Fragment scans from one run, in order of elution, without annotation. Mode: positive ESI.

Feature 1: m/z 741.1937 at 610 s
147.0658	16
149.0443	39
167.0546	31
221.0848	22
225.0428	18
239.0956	30
281.0522	56
282.0547	14
283.0451	11
299.0627	100
300.0621	32
301.0606	31
341.0179	32
342.0206	13
344.9757	20
355.0692	24
356.0710	13
359.0312	43
360.0289	14
415.0375	30
416.0375	19
429.0888	15

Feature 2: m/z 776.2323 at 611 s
149.0463	7
223.0649	31
225.0453	11
266.9984	13
281.0519	17
282.0522	8
285.0089	23
299.0610	37
300.0621	12
341.0179	16
342.0206	6
355.0685	100
356.0719	33
357.0689	20
359.0273	28
360.0301	13
361.0340	11
371.1009	27
372.1049	10
429.0912	24
430.0873	11
431.0834	6

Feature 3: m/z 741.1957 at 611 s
147.0657	15
149.0446	47
167.0548	20
221.0862	12
225.0419	22
239.0952	24
240.0960	13
281.0520	41
282.0558	13
299.0618	100
300.0628	22
301.0585	21
341.0161	30
344.9772	13
355.0700	26
359.0295	35
360.0293	11
361.0257	14
415.0379	26
416.0378	15
429.0936	12
433.2977	21

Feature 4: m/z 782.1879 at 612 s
190.9042	6
224.0620	5
281.0525	7
283.0511	7
299.0592	10
355.0690	11
356.0704	17
357.0695	16
358.0632	6
359.0660	5
361.0240	7
362.0242	8
373.1011	5
782.1879	100

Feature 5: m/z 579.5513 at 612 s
80.9466	5
238.9667	5
279.2793	5
280.2658	28
281.2949	18
282.2803	100
283.2809	18
295.2726	5
296.2610	14
299.3078	15
300.3091	5
308.2981	6
309.3238	10
310.3112	27
311.3138	6
323.3056	17
324.2907	54
325.2932	14
327.3359	13
341.3182	20
563.5576	10
579.5536	16

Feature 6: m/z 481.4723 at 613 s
198.1881	5
225.2325	5
226.2173	100
227.2226	19
243.2410	13
254.2468	4
281.2979	18
282.2805	98
283.2831	20
299.3065	9
300.3059	3

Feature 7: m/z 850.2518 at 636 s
223.0639	19
224.0662	5
225.0428	8
281.0506	12
285.0097	12
297.0827	7
299.0613	33
300.0609	6
341.0175	13
355.0708	100
356.0707	35
357.0699	19
359.0297	26
360.0264	8
361.0308	5
371.0995	40
372.1007	14
373.0945	8
429.0878	28
430.0928	11
445.1207	11
446.1195	6

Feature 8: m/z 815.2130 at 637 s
73.0459	8
147.0657	16
149.0448	16
167.0547	20
221.0828	36
222.0851	9
225.0432	20
239.0940	29
266.9974	12
281.0528	27
285.0093	21
299.0612	63
300.0619	16
341.0210	16
344.9736	11
355.0690	100
356.0708	45
357.0678	24
359.0260	23
360.0290	14
400.9795	9
415.0380	18

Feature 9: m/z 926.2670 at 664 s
149.0452	7
223.0636	23
267.0001	7
281.0516	13
285.0107	14
297.0844	7
299.0620	26
341.0149	13
355.0700	100
356.0723	38
357.0694	22
359.0287	36
360.0285	12
361.0237	9
371.1005	51
372.1044	21
373.0962	15
429.0879	33
430.0899	14
431.0864	10
445.1203	15
923.0138	7

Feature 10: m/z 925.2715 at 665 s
223.0642	17
225.0428	8
267.0010	7
281.0522	13
285.0090	15
297.0817	8
299.0627	28
341.0185	15
355.0696	100
356.0712	29
357.0682	21
359.0286	34
360.0289	10
361.0285	7
371.1010	37
372.1020	17
373.0988	12
429.0905	30
430.0891	12
431.0857	9
445.1212	15
922.0125	25

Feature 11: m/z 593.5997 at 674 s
256.9768	6
309.3281	28
310.3123	100
311.3123	16
327.3389	17
433.3007	18
434.2954	5

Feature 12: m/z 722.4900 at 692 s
117.9579	3
439.1999	5
495.2667	27
496.2699	8
497.2749	3
551.3293	22
552.3268	7
607.3907	23
608.4019	5
610.4108	2
663.4504	14
664.4440	4
665.4508	3
685.3184	2
685.4385	100
686.4398	29
687.4664	3
703.4359	2

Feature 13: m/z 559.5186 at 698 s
557.4880	7
559.5175	100

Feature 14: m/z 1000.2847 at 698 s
221.0825	8
223.0630	14
281.0515	19
285.0094	11
286.0112	7
297.0850	6
299.0615	27
301.0621	7
341.0191	10
355.0701	100
356.0682	30
357.0703	17
359.0286	14
360.0334	10
371.1028	39
372.1043	18
373.0966	8
429.0875	28
430.0886	19
431.0898	12
445.1232	19
446.1154	12

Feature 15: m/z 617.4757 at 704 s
117.9588	4
286.9355	4
290.9289	5
329.9617	4
331.9563	11
349.9649	4
351.9592	7
393.9719	18
395.9717	3
413.9780	6
415.9753	7
455.9868	11
457.9830	4
475.9960	7
477.9877	14
540.0079	44
558.0186	15
559.5178	100
560.5214	49
561.5200	7
602.0185	4
615.5785	11

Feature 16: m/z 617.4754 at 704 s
117.9563	5
125.9925	4
247.9308	5
269.9381	4
289.9436	4
311.9460	6
329.9574	5
331.9574	6
333.9536	3
351.9605	7
393.9687	20
413.9804	5
415.9702	13
455.9875	9
475.9946	17
477.9878	18
540.0045	51
558.0195	14
559.5179	100
560.5214	50
561.5325	8
615.5853	17

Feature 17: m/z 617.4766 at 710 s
267.9438	7
274.9314	7
289.9429	13
290.9189	8
292.9234	12
349.9629	7
351.9565	7
373.9630	8
393.9695	27
413.9757	11
415.9498	7
415.9792	15
455.9915	26
457.9739	7
475.9949	26
477.9901	29
540.0059	100
558.0184	41
559.5189	90
560.5193	51
561.5179	7
615.5795	42

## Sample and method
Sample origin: Acinonyx jubatus
Mass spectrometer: maXis
Sample: material: feces; health: unhealthy; treatment: original diet (Special Beef); method: C18 positive ESI maXis
Project: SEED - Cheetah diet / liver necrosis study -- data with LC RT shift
